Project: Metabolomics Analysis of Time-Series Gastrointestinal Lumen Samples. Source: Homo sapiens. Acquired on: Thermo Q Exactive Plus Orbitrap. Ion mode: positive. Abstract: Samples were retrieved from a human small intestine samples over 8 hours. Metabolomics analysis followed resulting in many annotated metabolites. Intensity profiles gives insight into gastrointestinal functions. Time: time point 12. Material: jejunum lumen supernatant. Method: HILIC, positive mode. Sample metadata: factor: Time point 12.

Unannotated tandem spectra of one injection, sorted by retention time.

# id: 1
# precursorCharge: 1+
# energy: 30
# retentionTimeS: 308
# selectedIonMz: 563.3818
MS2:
114.0665:100
$$$$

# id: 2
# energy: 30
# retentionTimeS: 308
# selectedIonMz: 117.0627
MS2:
89.0904:100
107.1010:19
75.0634:11
$$$$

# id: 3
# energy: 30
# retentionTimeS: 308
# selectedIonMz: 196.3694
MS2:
84.0446:100
95.0857:98
81.0701:87
$$$$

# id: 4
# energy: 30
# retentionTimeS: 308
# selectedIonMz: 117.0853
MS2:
117.0853:100
89.0904:10
75.0635:2
107.1010:1
$$$$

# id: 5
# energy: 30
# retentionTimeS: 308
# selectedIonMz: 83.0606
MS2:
83.0606:100
56.0499:2
$$$$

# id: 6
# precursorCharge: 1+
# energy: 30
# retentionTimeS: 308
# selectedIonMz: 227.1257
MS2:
114.0665:100
$$$$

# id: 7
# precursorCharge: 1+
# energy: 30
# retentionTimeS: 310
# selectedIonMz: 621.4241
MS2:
114.0665:100
$$$$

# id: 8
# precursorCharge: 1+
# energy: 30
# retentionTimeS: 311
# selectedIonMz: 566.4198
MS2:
59.0607:100
117.0853:32
$$$$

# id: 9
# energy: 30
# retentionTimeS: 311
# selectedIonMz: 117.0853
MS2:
117.0853:100
89.0904:10
107.1008:1
75.0634:1
77.8852:1
$$$$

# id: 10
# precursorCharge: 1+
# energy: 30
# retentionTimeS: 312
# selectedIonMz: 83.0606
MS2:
83.0606:100
56.0499:2
$$$$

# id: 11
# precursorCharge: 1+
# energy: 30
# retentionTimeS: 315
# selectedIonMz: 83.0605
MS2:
83.0605:100
56.0499:2
$$$$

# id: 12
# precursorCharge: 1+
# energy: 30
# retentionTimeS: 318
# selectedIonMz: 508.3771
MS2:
59.0607:100
454.3331:6
$$$$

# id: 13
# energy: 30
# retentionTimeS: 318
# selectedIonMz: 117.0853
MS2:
117.0853:100
89.0903:12
107.1011:3
60.8900:1
$$$$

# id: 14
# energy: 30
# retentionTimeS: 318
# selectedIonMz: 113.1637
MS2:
96.0808:100
70.0654:90
$$$$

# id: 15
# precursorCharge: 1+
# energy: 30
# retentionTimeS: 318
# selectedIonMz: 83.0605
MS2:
83.0605:100
56.0498:2
$$$$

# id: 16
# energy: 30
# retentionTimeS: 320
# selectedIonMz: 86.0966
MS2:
86.0966:100
69.0701:7
$$$$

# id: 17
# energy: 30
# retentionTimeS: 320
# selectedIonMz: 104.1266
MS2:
60.0811:100
58.0655:8
59.0734:3
104.1291:2
$$$$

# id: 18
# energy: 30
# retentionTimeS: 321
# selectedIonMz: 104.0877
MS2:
60.0811:100
58.0654:7
59.0733:3
$$$$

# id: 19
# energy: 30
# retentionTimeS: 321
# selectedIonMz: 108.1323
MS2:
108.1323:100
60.0811:12
61.0874:7
58.0655:2
59.0733:1
$$$$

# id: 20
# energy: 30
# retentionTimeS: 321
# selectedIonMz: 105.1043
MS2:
61.0844:100
60.0811:72
59.0688:7
58.0655:4
$$$$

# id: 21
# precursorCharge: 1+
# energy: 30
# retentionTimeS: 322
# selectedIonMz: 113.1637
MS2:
113.1637:100
69.1375:26
66.1157:1
$$$$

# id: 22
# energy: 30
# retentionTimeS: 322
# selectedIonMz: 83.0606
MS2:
83.0605:100
56.0499:2
$$$$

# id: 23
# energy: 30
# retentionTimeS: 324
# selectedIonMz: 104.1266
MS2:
60.0811:100
58.0654:7
59.0734:3
$$$$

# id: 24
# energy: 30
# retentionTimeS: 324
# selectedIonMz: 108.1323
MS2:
108.1323:100
60.0811:12
61.0874:8
58.0655:2
$$$$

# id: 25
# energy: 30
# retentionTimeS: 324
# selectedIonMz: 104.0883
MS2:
60.0811:100
58.0654:7
104.0864:2
59.0732:2
$$$$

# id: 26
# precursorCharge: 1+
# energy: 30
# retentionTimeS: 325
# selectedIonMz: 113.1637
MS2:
102.0896:100
71.0499:93
70.0353:82
$$$$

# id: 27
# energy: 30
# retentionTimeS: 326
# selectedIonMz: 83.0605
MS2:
83.0605:100
56.0498:2
$$$$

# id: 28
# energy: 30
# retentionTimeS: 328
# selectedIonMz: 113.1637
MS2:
70.0653:100
96.0809:96
53.9815:22
$$$$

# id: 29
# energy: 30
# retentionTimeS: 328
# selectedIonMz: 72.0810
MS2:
72.0810:100
55.0547:1
$$$$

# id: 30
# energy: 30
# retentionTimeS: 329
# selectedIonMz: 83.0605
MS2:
83.0606:100
56.0499:2
$$$$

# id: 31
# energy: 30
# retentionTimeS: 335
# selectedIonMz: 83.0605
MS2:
83.0606:100
56.0499:2
$$$$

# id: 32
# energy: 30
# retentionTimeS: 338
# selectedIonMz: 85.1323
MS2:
68.1297:100
66.1156:48
85.1324:47
$$$$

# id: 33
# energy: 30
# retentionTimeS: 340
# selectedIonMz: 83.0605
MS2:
83.0605:100
56.0499:2
$$$$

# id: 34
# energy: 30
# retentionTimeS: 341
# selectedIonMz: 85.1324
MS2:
68.1297:100
85.1324:47
66.1156:45
$$$$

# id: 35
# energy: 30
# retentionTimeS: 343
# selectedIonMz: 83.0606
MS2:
83.0606:100
56.0499:2
$$$$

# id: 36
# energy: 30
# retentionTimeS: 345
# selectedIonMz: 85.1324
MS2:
68.1297:100
66.1156:47
85.1324:46
$$$$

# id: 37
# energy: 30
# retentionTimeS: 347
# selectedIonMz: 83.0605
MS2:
83.0606:100
56.0499:2
$$$$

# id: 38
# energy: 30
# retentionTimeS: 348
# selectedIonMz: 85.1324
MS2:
68.1297:100
66.1156:47
85.1324:46
$$$$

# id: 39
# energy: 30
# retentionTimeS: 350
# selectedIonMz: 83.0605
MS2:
83.0606:100
56.0499:2
$$$$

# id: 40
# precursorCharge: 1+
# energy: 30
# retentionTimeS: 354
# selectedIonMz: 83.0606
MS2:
83.0605:100
56.0499:2
$$$$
